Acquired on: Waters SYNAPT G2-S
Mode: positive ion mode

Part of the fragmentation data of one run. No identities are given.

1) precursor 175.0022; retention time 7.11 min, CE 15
strong (>30%): 108.0419 119.0884 134.0443 148.0434 162.0421
medium (5-30%): 107.0356 107.0602 118.9183 121.0754 132.0573 134.0516 135.0636 136.0617 150.0392 157.0794 165.9838 172.1932

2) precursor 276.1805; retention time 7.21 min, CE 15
strong (>30%): 201.0464
medium (5-30%): 125.0167 128.0641 144.1023 171.0385 173.0519 202.0540 276.1811
weak (<5%): 111.8458 119.0741 120.0820 120.0863 129.0686 150.0924 153.8621 162.0639 167.0710 170.0299 176.1131 184.0402 194.2196 199.0355 204.1242 219.0607 220.0637 244.2059 266.3192 273.7855

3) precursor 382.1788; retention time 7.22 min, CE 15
strong (>30%): 185.0982
medium (5-30%): 126.0253 186.1013 187.0946
weak (<5%): 125.0151 125.0195 127.0311 128.0202 157.0680 170.0769

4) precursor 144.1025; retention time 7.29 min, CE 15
strong (>30%): 144.1025
weak (<5%): 102.0568

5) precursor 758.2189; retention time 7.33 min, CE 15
strong (>30%): 184.0735 281.0518
medium (5-30%): 125.0008 147.0660 185.0775 207.0326 221.0839 266.9969 282.0498 283.0500 326.9671 341.0144 341.0218 342.0223 355.0689 503.1119
weak (<5%): 166.0815 208.0296 282.0590 324.9893 326.9589 343.0113 356.0714 415.0353 429.0861 430.0906 503.0996 758.2192

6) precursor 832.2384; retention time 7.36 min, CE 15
strong (>30%): 184.0734 221.0850 267.0012 281.0499 355.0694 356.0710
medium (5-30%): 147.0663 207.0290 207.0348 222.0887 225.0439 266.9005 282.0486 283.0501 326.9560 326.9672 341.0115 341.0241 342.0132 357.0618 357.0713 357.0790 400.9815 416.0248 429.0888 504.1083 832.2371
weak (<5%): 208.0354

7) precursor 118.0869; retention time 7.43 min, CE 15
strong (>30%): 118.0872
weak (<5%): 104.9408 108.0851 109.0962

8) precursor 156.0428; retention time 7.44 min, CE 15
strong (>30%): 112.0539 156.0454
medium (5-30%): 102.0537 111.9799 112.1256 113.0588 117.0595 119.9000

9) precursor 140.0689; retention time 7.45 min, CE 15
strong (>30%): 102.0535 115.0547 140.0654 140.0707

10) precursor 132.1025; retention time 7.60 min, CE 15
strong (>30%): 109.0597 119.0360 132.1028

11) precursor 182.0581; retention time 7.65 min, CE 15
strong (>30%): 121.0779 136.1032 137.0705 141.0690 152.0618
medium (5-30%): 109.0771 121.0369 136.0842 137.0755 137.1063 138.0265 142.0404 151.1259 165.1416 166.1457 168.0693

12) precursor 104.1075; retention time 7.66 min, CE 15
strong (>30%): 104.1081
medium (5-30%): 104.2558

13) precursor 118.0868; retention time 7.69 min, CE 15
strong (>30%): 118.0879
medium (5-30%): 102.9155 110.1143 115.0252

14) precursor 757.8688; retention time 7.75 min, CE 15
strong (>30%): 184.0739
medium (5-30%): 221.0872 281.0523 282.0533 341.0099 341.0196 429.0891 503.1089
weak (<5%): 125.0021 149.0429 149.0670 207.0286 207.0343 267.0219 282.0451 289.1248 312.1491 326.9644 344.8676 356.0608 415.0331 415.0395 430.0921 431.0832 486.1521 504.1088 555.8672 741.4225

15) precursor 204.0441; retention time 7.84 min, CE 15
strong (>30%): 101.0175
medium (5-30%): 103.0127 140.0518 148.0753 158.0720 177.1132 178.1233 192.1348 193.1464
weak (<5%): 102.0231 113.0182 120.0799 123.0563 123.1354 125.9723 141.0613 158.0409 159.0865 162.0918 162.0967 163.9697 165.0714 165.1135 176.0549 176.1110 178.1185 192.1442

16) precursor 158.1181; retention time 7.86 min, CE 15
strong (>30%): 158.1205
medium (5-30%): 102.0531 111.0891 114.0926 128.0626 142.0898

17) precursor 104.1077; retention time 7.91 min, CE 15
strong (>30%): 104.1053 104.1087
medium (5-30%): 104.4355 104.5359

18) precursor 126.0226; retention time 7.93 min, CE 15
strong (>30%): 126.0260 126.1988

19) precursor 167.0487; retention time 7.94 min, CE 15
strong (>30%): 120.0795 121.0754 124.0751 124.0891 127.0542 150.0995 151.0880 165.0697 167.0467

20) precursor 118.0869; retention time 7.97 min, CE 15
strong (>30%): 118.0867
medium (5-30%): 100.8917
weak (<5%): 108.0260 111.1335

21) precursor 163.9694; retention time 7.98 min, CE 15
strong (>30%): 101.0075 104.0517 107.0604 127.0563 137.0731 146.0589 152.0945 161.0402

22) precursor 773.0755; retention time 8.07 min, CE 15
strong (>30%): 148.0044 273.0181 398.0325
medium (5-30%): 400.0278 523.0473
weak (<5%): 149.0077 150.0004 274.0209 275.0130 399.0346 524.0429 525.0406

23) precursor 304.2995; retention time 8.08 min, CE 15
strong (>30%): 150.0560 212.2366 304.3022
medium (5-30%): 124.0709 124.0756 137.1089 146.0598 156.0716 158.0494 176.0715 177.0755 180.0673 181.0493 188.0715 190.1181 198.0985 199.0853 212.2426 213.0957 213.2347 213.2416 215.1886 217.0955 226.0973 232.1121 242.0907 243.0952 272.1620

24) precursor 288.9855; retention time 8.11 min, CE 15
strong (>30%): 163.9699
medium (5-30%): 100.0062 119.0485 147.0431 147.0477 161.0720 165.9645 181.9813 204.1028
weak (<5%): 107.8971 115.0557 123.0679 125.0023 148.8644 161.0670 164.9676 166.9637 167.9635 188.0640 194.0952 199.2290 211.9831 212.2546 217.9485 225.0867 269.9118 275.8552

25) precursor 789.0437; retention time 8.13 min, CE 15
strong (>30%): 163.9782 288.9850 413.9979
medium (5-30%): 290.9781 414.9942 415.9969 539.0192
weak (<5%): 165.9741 184.0751 289.9873 415.0056 415.9861 539.0052 664.0318

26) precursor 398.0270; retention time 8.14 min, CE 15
strong (>30%): 147.9928 273.0063
medium (5-30%): 148.0070 148.9944 166.0027 167.9984 191.0352 192.0375 255.9809 274.0065
weak (<5%): 109.0437 126.0211 145.9772 149.9895 158.1123 176.0228 189.1287 193.0299 224.0173 227.9455 239.0401 255.9885 256.9818 274.0158 274.9986 275.0117 281.0070 333.9273

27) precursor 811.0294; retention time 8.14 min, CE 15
strong (>30%): 185.9601 310.9746 435.9849
medium (5-30%): 184.0730 187.9568 310.9653 312.9673 436.9788 437.9853
weak (<5%): 187.9522 311.9773 312.9763 437.9697 560.9875 561.0033 562.0027 686.0145 715.2855 804.2642

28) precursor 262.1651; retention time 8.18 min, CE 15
strong (>30%): 144.1025 262.1631
medium (5-30%): 101.0086 102.0881 102.0942 107.9112 108.0828 116.0545 120.1009 120.9937 122.0738 129.0691 144.0979 145.0178 145.1096 146.1117 147.1013 147.9429 161.0683 162.1111 185.0832 192.1522 199.0902 221.1309 221.1390 233.1710 246.1679 248.1600

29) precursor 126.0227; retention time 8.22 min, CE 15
strong (>30%): 109.0769 109.1030 126.0214 126.0256
medium (5-30%): 104.1430

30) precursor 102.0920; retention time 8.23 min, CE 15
strong (>30%): 102.0914

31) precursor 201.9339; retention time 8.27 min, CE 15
strong (>30%): 147.0434 160.0717 160.0781 163.9697
medium (5-30%): 100.0078 101.0127 101.0174 102.0200 110.0617 129.0790 132.0816 143.0433 144.1021 144.1080 145.0642 145.1058 157.0780 158.1069 163.0625 164.9716 176.0663 187.0879 188.0835 189.0652 189.0702 189.0934

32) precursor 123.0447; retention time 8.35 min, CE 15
strong (>30%): 123.0465 123.0588

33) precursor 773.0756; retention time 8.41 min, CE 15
strong (>30%): 148.0046 273.0180 398.0318
medium (5-30%): 400.0273 523.0450
weak (<5%): 149.0054 149.9996 274.0207 275.0202 399.0352 523.0569 525.0403

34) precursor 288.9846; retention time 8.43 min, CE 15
strong (>30%): 147.0439 163.9696
medium (5-30%): 100.0073 119.0491 148.0494 164.9699 204.1023
weak (<5%): 112.1122 126.0906 131.0856 156.0551 160.0907 161.9534 164.0396 164.1964 165.9635 168.0811 178.9679 181.9832 198.1093 205.1067

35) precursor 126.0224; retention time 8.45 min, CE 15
strong (>30%): 100.9803 103.9180 108.9980 115.0100 117.0121 126.0205

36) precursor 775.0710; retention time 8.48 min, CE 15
strong (>30%): 148.0048 273.0182
medium (5-30%): 149.0082 150.0004 274.0221 275.0143 398.0319 399.0346 400.0287 523.0491 525.0419
weak (<5%): 399.0267 401.0373 524.0435 524.0563 525.0308 775.0693

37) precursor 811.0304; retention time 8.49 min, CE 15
strong (>30%): 185.9602 310.9710 435.9826
medium (5-30%): 184.0738 187.9568 312.9729 435.9917 437.9851 561.0036
weak (<5%): 126.0206 163.9791 186.9650 311.9742 436.9852 437.9707 560.9871 563.0042 686.0143

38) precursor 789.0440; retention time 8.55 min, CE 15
strong (>30%): 163.9782 288.9852 413.9986
medium (5-30%): 165.9748 184.0734 290.9852 415.0001 415.9975 539.0113 539.0269
weak (<5%): 289.9844 290.9761 415.0093 415.9857 540.0253 541.0101 664.0236 789.0510

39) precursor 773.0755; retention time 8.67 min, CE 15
strong (>30%): 148.0044 273.0189 398.0327
medium (5-30%): 399.0353 400.0293 523.0465
weak (<5%): 149.0067 150.0006 274.0167 275.0151 524.0515 525.0447

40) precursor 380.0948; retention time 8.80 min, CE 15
strong (>30%): 380.0959
medium (5-30%): 110.0723 122.0696 126.0265 132.1034 139.0858 143.0349 146.0980 156.0716 156.0767 170.0626 181.1002 185.0949 185.1006 186.0856 203.0527 217.0689 260.0538 293.1567 319.0673 337.1751 364.1886
weak (<5%): 112.0410 186.1039 244.0811 265.0812 328.6526 332.8223

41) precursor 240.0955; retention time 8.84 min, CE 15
strong (>30%): 106.0273 106.0664 112.0030 112.0382 113.0718 120.0189 121.0762 124.1137 126.0902 130.0513 133.0551 138.0517 145.0805 150.1031 151.1231 157.0478 157.0667 167.0795 169.0770 180.1012 180.1471 182.0658 182.0916 183.0639 196.0991 197.1076 213.1582 221.1706

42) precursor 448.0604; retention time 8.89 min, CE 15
strong (>30%): 448.0605
weak (<5%): 105.0726 109.0141 120.0815 124.0119 148.1143 165.0376 169.0960 178.1729 192.1000 230.1429 251.1429 260.1245 277.0098 278.1339 280.0982 282.7518 294.1823 307.1166 311.9626 324.0484 327.3682 332.1524 354.1278 381.7567 389.1908 397.2123 408.1866

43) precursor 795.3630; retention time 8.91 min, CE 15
strong (>30%): 795.3627
medium (5-30%): 681.3220 706.3516 778.3369 779.3407
weak (<5%): 393.1836 506.2759 534.2642 552.2810 635.3146 636.3210 663.3086 663.3253 664.3148 680.3366 682.3259 683.3215 707.3548 708.3574 780.3235 780.3409 781.3352

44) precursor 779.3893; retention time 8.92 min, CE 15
strong (>30%): 779.3904
medium (5-30%): 184.0740 490.2993 619.3424 647.3362 665.3477 690.3769 762.3633 763.3676
weak (<5%): 278.1514 377.2136 378.2188 404.2260 423.2272 491.2987 517.3097 536.3035 597.4885 620.3369 620.3489 647.3499 648.3403 664.3660 666.3441 666.3592 691.3815 692.3904 764.3741

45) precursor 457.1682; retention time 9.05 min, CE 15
strong (>30%): 127.0331 184.0909 186.1065
medium (5-30%): 113.1081 185.0972 230.0964 310.1154 326.1107
weak (<5%): 125.0174 126.0253 187.1092 231.0993 339.0220

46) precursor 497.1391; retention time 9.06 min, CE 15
strong (>30%): 268.0519
medium (5-30%): 127.0330 164.9889 180.9839 186.1063 194.0153 208.9781 209.0381 224.0625 269.0541 270.0497
weak (<5%): 130.0504 166.9857

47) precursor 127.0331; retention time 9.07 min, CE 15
strong (>30%): 127.0338
medium (5-30%): 100.0215
weak (<5%): 106.4129

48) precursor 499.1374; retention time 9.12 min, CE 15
strong (>30%): 186.1060 268.0516 269.0529 270.0505
medium (5-30%): 127.0332 164.9896 165.9924 166.9835 166.9905 180.9845 181.9883 182.9828 187.1099 188.0985 196.0111 208.9785 209.0353 224.0618 271.0453
weak (<5%): 165.9852 180.9797 194.0145 210.9790 211.0414 225.0703 226.0626 271.0557 281.0486

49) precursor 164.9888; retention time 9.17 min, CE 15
strong (>30%): 108.0555 109.0761 124.0903 125.0559 136.0412 148.8954 149.0743 150.0372 151.1097

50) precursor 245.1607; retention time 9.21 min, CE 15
strong (>30%): 113.1081 184.0908
medium (5-30%): 100.0759 114.1115 117.1037 125.0160 130.0491 141.0494 142.0163 158.0799 170.0772 185.0915 185.0972 186.0892
weak (<5%): 114.0437 116.0707 118.1043 126.0218 127.0881 141.0105 143.0281 143.9571 165.0731 172.1078 199.1417 203.1476 207.0341 228.0788

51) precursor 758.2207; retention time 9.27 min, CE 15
strong (>30%): 184.0736 281.0511
medium (5-30%): 125.0000 147.0667 149.0447 185.0791 207.0329 221.0849 266.9996 282.0515 283.0471 326.9630 341.0179 342.0194 355.0669 415.0348 429.0886
weak (<5%): 148.0672 208.0354 283.0554 299.0584 342.0103 342.0277 343.0212 416.0378 430.0919 503.1095 758.2180
